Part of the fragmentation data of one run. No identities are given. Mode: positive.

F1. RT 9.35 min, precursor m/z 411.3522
strong (>30%): 95.087 105.068 107.049 131.084 135.083 159.115 195.122 207.142 218.919 219.208 239.192 272.942 273.251 325.256 339.295 364.302 391.353 393.303 395.363 409.335 409.381 409.812

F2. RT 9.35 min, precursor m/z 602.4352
strong (>30%): 411.360 412.365
medium (5-30%): 95.088 317.171 413.370
weak (<5%): 107.048 111.116 138.138 147.117 153.092 155.104 157.097 159.113 161.133 198.134 202.128 211.138 226.168 267.232 275.183 295.260 297.189 312.254 318.174 319.183 414.376 549.460 571.479

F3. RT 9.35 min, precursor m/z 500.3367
strong (>30%): 127.069 179.106 210.117 215.108 216.107 229.156 255.182 323.295 333.286 367.332 457.353 459.336 488.342 490.846
medium (5-30%): 365.136 480.240 498.296 498.370

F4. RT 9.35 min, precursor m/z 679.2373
strong (>30%): 337.103 365.135
medium (5-30%): 255.233 338.108 339.108 361.228 366.136 367.148 379.247 643.428 675.479 676.484 677.457 677.540
weak (<5%): 151.113 153.091 157.098 165.094 205.161 221.143 243.162 254.176 268.179 343.228 644.436 663.444 664.466 677.610

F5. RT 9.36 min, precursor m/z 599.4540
strong (>30%): 411.362
medium (5-30%): 277.178 295.188 296.193 412.364
weak (<5%): 107.085 125.095 195.100 259.168 278.180 317.173 413.366

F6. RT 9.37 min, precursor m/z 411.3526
strong (>30%): 133.098 409.375
medium (5-30%): 95.089 108.052 109.101 111.116 121.100 129.074 135.117 138.134 141.065 143.083 144.087 159.113 167.091 183.116 187.150 196.983 219.207 221.258 245.229 257.081 258.256 260.241 309.086 321.812 353.313 367.329

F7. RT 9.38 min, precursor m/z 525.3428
strong (>30%): 95.052 119.084 131.085 133.087 135.002 136.115 140.071 161.012 163.073 177.116 193.118 195.143 203.198 205.113 252.208 275.877 323.292 324.292 327.307 403.314 423.275 479.388 505.789 506.453 507.460 509.148 522.432 522.595

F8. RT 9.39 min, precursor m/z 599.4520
strong (>30%): 411.362 412.362
medium (5-30%): 105.066 107.046 125.094 141.087 146.104 152.112 153.097 155.131 159.115 165.091 165.130 170.158 213.163 224.166 243.939 252.189 277.183 279.197 293.205 295.189 299.195 355.169 365.132 413.357 563.471 596.529

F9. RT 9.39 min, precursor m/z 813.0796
strong (>30%): 365.134 366.139 809.616 810.114 810.619
medium (5-30%): 115.111 117.090 173.153 175.134 233.174 367.140 811.116
weak (<5%): 157.121 174.159 176.135 231.193 291.223 327.758 368.141 369.256 387.270 801.596 802.081 803.573 809.957 810.738 811.478 811.556

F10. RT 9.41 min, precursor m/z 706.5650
strong (>30%): 261.107 365.137 366.137
medium (5-30%): 113.061 117.092 134.109 165.092 197.134 203.181 215.150 229.147 233.174 243.172 291.217 293.145 367.140 390.265 407.272 429.272 469.325 484.349 524.247 548.944 689.561 700.939 704.491 704.530 704.846

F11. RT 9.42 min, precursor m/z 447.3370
strong (>30%): 149.022 167.034
medium (5-30%): 121.029 150.027 168.038 308.195
weak (<5%): 107.091 114.010 121.101 129.990 141.113 141.163 161.975 166.901 188.144 199.154 205.107 226.948 277.017 290.198 307.195 328.315 365.133 366.140 377.037 405.359 428.367 445.357

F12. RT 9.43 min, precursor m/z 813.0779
strong (>30%): 809.614 810.116 810.619 811.119
medium (5-30%): 115.112 117.092 173.152 174.162 175.134 231.195 233.172 289.237 365.135 366.136 407.302 409.679 801.592 809.711 811.563
weak (<5%): 157.121 298.751 371.236 427.302 429.286 449.336 601.426 810.438 810.937

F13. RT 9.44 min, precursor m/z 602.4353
strong (>30%): 317.172 319.180 599.481
medium (5-30%): 143.013 159.113 167.109 168.177 181.195 188.100 197.106 260.232 261.111 261.192 261.219 269.188 277.177 280.200 295.190 298.198 329.241 365.132 365.206 366.140 588.534 588.752 597.375 599.431 600.437

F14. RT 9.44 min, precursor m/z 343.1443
strong (>30%): 105.033 163.075
medium (5-30%): 305.238 341.262
weak (<5%): 325.222

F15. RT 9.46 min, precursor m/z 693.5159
strong (>30%): 101.097 117.092 173.148 175.134 213.158 217.189 233.155 255.230 261.146 270.229 281.246 297.244 346.204 353.072 356.771 366.293 436.324 677.493 678.612 685.014 685.510 686.026 687.257 690.557 691.467 691.488 691.551 692.008

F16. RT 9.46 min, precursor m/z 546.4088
strong (>30%): 233.114 255.233 543.393
medium (5-30%): 107.081 111.091 128.059 130.978 135.076 137.126 185.010 185.137 195.122 199.167 220.216 221.146 225.164 234.115 234.136 319.256 363.278 365.137 485.298 491.375 515.403 543.443 544.405

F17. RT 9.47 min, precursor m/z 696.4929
strong (>30%): 693.527 694.033 694.538
medium (5-30%): 111.084 115.109 132.961 141.089 173.153 174.158 219.223 231.198 269.716 311.294 327.202 337.112 353.072 371.241 377.230 429.278 659.494 660.462 662.508 679.465 685.020 685.511 686.011 693.014 694.836

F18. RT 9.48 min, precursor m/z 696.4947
strong (>30%): 693.531 694.031 694.534
medium (5-30%): 115.112 117.090 149.093 173.153 679.452 685.015 685.524 686.006
weak (<5%): 133.103 213.183 231.197 243.171 255.230 281.245 309.275 311.217 377.223 383.235 395.229 429.272 617.400 663.506 677.488 694.618

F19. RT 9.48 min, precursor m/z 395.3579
strong (>30%): 133.100 145.099 146.106 159.117 241.191 247.243 377.325
medium (5-30%): 91.054 105.068 107.082 111.116 115.057 118.079 119.086 139.145 144.095 147.117 148.114 157.100 163.146 174.939 186.137 195.121 221.220 255.214 272.207 290.294 329.335

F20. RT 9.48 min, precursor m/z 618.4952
strong (>30%): 395.366 396.371
medium (5-30%): 107.084 107.972 117.070 131.087 133.099 159.116 259.244 261.255 293.172 295.189 313.285 315.198 359.216 365.133 397.374 411.365 412.368 601.524 615.467 616.521 618.486
weak (<5%): 216.927 241.167 245.151 337.103 369.259

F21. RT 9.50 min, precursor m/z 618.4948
strong (>30%): 395.365 396.369
medium (5-30%): 105.070 107.085 128.068 130.163 131.085 135.117 141.115 143.099 145.106 159.114 165.092 187.152 198.143 243.178 256.218 310.308 312.300 313.285 338.117 346.252 397.372 413.392 463.394 590.509 614.419 615.456

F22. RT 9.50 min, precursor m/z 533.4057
strong (>30%): 107.081 165.166 173.109 185.145 233.225 245.185 273.244 277.179 277.212 293.210 298.823 301.213 357.327 365.141 375.864 455.360 489.796 530.364 530.483 531.366 531.434

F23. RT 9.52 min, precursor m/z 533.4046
strong (>30%): 105.068 115.055 123.938 134.960 153.149 167.057 197.131 227.203 235.157 279.192 303.093 325.191 365.141 531.371 531.436 531.496

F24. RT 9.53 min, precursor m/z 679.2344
strong (>30%): 337.103 365.135
medium (5-30%): 115.109 133.096 143.106 173.153 175.131 177.089 215.150 307.198 313.066 313.225 326.322 338.109 349.266 366.138 367.147 387.291 391.235 410.379 512.104 584.792 662.579 663.478 675.510 676.521 677.477 677.599

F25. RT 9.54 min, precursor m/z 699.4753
strong (>30%): 696.007 696.511 697.010
medium (5-30%): 173.154 697.513
weak (<5%): 115.111 116.116 185.135 272.191 311.216 369.253 429.284 687.995 688.501 695.532 696.348

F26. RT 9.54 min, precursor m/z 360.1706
strong (>30%): 105.032 163.075
medium (5-30%): 106.036 164.079
weak (<5%): 165.085

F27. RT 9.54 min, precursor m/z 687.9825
strong (>30%): 173.154 685.015 685.518 686.014
medium (5-30%): 115.114 117.090 175.130 231.193 232.194 233.175 241.198 251.183 269.712 289.234 291.220 298.737 299.243 301.219 347.278 368.261 372.245 401.230 403.240 429.266 503.355 550.450 649.501 684.965

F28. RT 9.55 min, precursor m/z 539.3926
strong (>30%): 93.065 133.085 145.102 147.074 149.126 191.106 191.879 193.121 195.139 219.134 223.137 226.952 227.207 253.213 254.246 262.186 265.186 281.219 283.168 293.230 297.241 307.770 333.145 337.097 337.130 353.223 521.440 537.455

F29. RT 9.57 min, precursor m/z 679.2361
strong (>30%): 337.104 365.134 366.139
medium (5-30%): 338.107 677.516
weak (<5%): 117.092 171.064 173.152 174.151 211.144 231.195 233.174 243.096 261.152 291.207 305.251 308.260 351.220 361.239 367.141 399.216 420.294 647.512 675.506 675.597 676.509

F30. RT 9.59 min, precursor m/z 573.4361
strong (>30%): 135.076 161.133 164.120 179.103 199.129 235.196 243.231 258.847 261.111 261.147 283.267 317.205 321.324 359.231 361.288 411.365 422.829 536.987 538.480 553.390 571.439
medium (5-30%): 125.096 147.115 241.192 362.911 365.137 413.357 555.445

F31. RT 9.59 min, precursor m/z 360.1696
strong (>30%): 105.033 163.075
medium (5-30%): 106.036 164.079
weak (<5%): 165.082 315.142

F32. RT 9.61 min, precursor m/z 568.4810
strong (>30%): 151.075 181.123 221.151 239.163
medium (5-30%): 109.063 110.070 111.079 119.083 121.062 121.100 135.115 139.075 139.112 145.101 147.115 149.099 152.080 155.109 163.111 193.123 199.019 199.120 203.142 222.154 240.242 257.244 283.186 565.427

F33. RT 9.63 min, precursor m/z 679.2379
strong (>30%): 337.103 365.136
medium (5-30%): 226.949 233.179 309.277 338.107 339.106 366.137 367.142 676.514 677.506
weak (<5%): 108.087 109.057 117.096 136.129 139.075 163.047 231.201 257.187 269.188 281.269 298.741 308.265 323.294 356.778 377.322 663.437 677.017

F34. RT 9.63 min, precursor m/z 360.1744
strong (>30%): 105.033 163.076
medium (5-30%): 106.037 164.077
weak (<5%): 165.079

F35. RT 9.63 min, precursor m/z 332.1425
strong (>30%): 149.059
medium (5-30%): 105.033 106.032 125.098 135.120 150.062 275.177 291.110 295.193
weak (<5%): 107.968 151.069 213.163

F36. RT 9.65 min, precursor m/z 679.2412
strong (>30%): 337.104 365.135
medium (5-30%): 307.257 338.111 339.116 361.237 366.139 367.143
weak (<5%): 109.107 111.082 127.078 133.084 169.088 173.160 199.161 225.140 253.121 283.259 310.279 321.241 379.252 387.246 399.231 420.302 643.504 646.531 663.448 676.975

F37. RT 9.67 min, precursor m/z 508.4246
strong (>30%): 111.043 179.105
medium (5-30%): 105.070 108.087 119.090 125.058 133.103 143.081 145.065 145.094 146.075 151.110 155.099 161.094 162.096 177.121 178.967 180.113 181.008 181.115 195.132 207.139 234.910 237.190 298.174 337.108 365.119 506.272

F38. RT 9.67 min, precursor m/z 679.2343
strong (>30%): 337.104 365.135
medium (5-30%): 308.269 309.275 338.106 363.247 366.137 377.224 379.253 675.502
weak (<5%): 95.081 109.103 116.080 121.103 123.080 155.109 166.100 231.195 239.174 284.164 338.969 339.107 359.228 391.243 396.321 647.522 676.517 677.515

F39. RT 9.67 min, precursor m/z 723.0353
strong (>30%): 115.110 117.090 121.101 173.150 174.157 231.194 247.169 289.243 308.262 347.103 587.454 705.539 714.028 714.526 717.984 719.614 719.871 720.205 720.541 721.317 721.493 721.532
medium (5-30%): 108.083 116.078 197.115 279.199 365.141 622.424

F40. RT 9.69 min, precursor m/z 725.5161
strong (>30%): 173.152 722.552 723.052 723.558
medium (5-30%): 99.083 115.111 117.089 147.115 175.130 231.196 298.737 337.102 350.330 377.223 407.308 412.299 429.271 642.458 659.474 714.530 715.036 721.549 721.858 721.913 721.958 722.317 722.783 723.756

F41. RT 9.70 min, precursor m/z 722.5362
strong (>30%): 115.111 117.091 173.154 175.133 231.197 233.176 381.109 714.039 714.551 715.033 718.622
medium (5-30%): 174.152 227.171 307.264 308.264 382.103 429.283 485.340 679.461 714.228 718.513 719.519 719.561 719.623 720.211 720.601 720.879

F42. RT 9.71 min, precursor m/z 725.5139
strong (>30%): 722.552 723.053 723.558
medium (5-30%): 115.111 117.090 173.153 175.130 231.192 233.174 429.279 714.549 716.508
weak (<5%): 159.137 174.160 337.103 365.130 371.236 387.274 659.451 685.438 711.278 714.034 715.035 721.315 722.037 722.336 722.465 723.330

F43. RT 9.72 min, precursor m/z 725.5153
strong (>30%): 722.552 723.053 723.556
medium (5-30%): 115.112 117.090 173.153 233.171 714.034 714.544
weak (<5%): 116.114 145.123 175.129 231.193 269.725 298.735 337.104 411.363 715.550 717.507 720.411 721.543 721.855 722.031 722.327

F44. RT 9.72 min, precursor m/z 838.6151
strong (>30%): 115.111 116.995 117.091 118.098 137.131 173.153 174.157 175.133 181.787 185.134 227.199 231.192 233.177 247.172 252.900 255.160 257.158 269.252 291.217 308.245 328.924 503.339 573.515 779.330 780.562 832.936 836.294 836.613

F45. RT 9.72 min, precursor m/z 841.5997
strong (>30%): 838.632 839.139 839.640
medium (5-30%): 115.112 117.089 173.152 175.133 177.116 214.154 227.198 231.193 233.176 251.133 278.253 279.229 285.960 289.238 314.105 505.333 510.325 538.440 597.933 643.063 663.612 719.488 728.003 835.742 838.114

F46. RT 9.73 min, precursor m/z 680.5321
strong (>30%): 337.102 365.135
medium (5-30%): 141.113 338.108 366.139 367.143
weak (<5%): 131.085 143.101 167.102 175.102 185.075 209.117 233.168 255.160 255.236 281.239 301.224 315.220 339.100 347.271 361.231 394.336 421.351 439.378 521.389 663.453 676.997 677.079

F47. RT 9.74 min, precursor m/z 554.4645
strong (>30%): 193.121 211.132
medium (5-30%): 99.042 101.057 107.084 129.053 133.100 137.008 145.101 175.110 212.136 281.243 299.251 425.306 511.286 532.271 538.529 539.520
weak (<5%): 139.072 165.128 174.099 194.127 225.057 234.182 286.030 296.303 436.403 471.112

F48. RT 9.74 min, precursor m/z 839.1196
strong (>30%): 115.111 117.091 173.151 175.131 227.199 233.171 837.566
medium (5-30%): 115.076 116.117 118.092 158.968 176.138 185.129 227.165 372.249 393.279 445.316 473.363 561.315 591.499 602.434 621.393 727.510 802.581 830.136 832.100 836.372 836.810

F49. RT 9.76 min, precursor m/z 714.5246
strong (>30%): 115.111 159.133 173.151 231.193 232.197 233.175 269.714 278.727 281.249 298.736 299.238 323.257 328.264 356.779 368.771 403.239 423.819 423.860 425.323 429.278 576.488 577.484 710.732 711.015 711.515 711.536 712.628 712.985

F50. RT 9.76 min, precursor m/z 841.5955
strong (>30%): 173.152 838.634 839.139 839.637
medium (5-30%): 101.094 115.072 115.112 117.089 175.129 185.132 222.861 227.198 231.195 233.173 239.989 347.296 356.776 369.260 482.351 543.394 559.932 667.496 727.507 771.634 795.543 803.604 807.628 838.535

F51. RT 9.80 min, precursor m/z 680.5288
strong (>30%): 337.104 365.134
medium (5-30%): 297.168 338.106 361.235 362.241 366.139 379.247 380.251 678.479
weak (<5%): 141.114 167.111 175.131 189.118 209.115 210.120 219.132 237.145 253.189 267.157 279.192 281.125 333.304 367.145 676.980 677.518 678.533 678.587

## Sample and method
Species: Homo sapiens
Instrument: maXis
Sample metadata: material: skin swab
Title: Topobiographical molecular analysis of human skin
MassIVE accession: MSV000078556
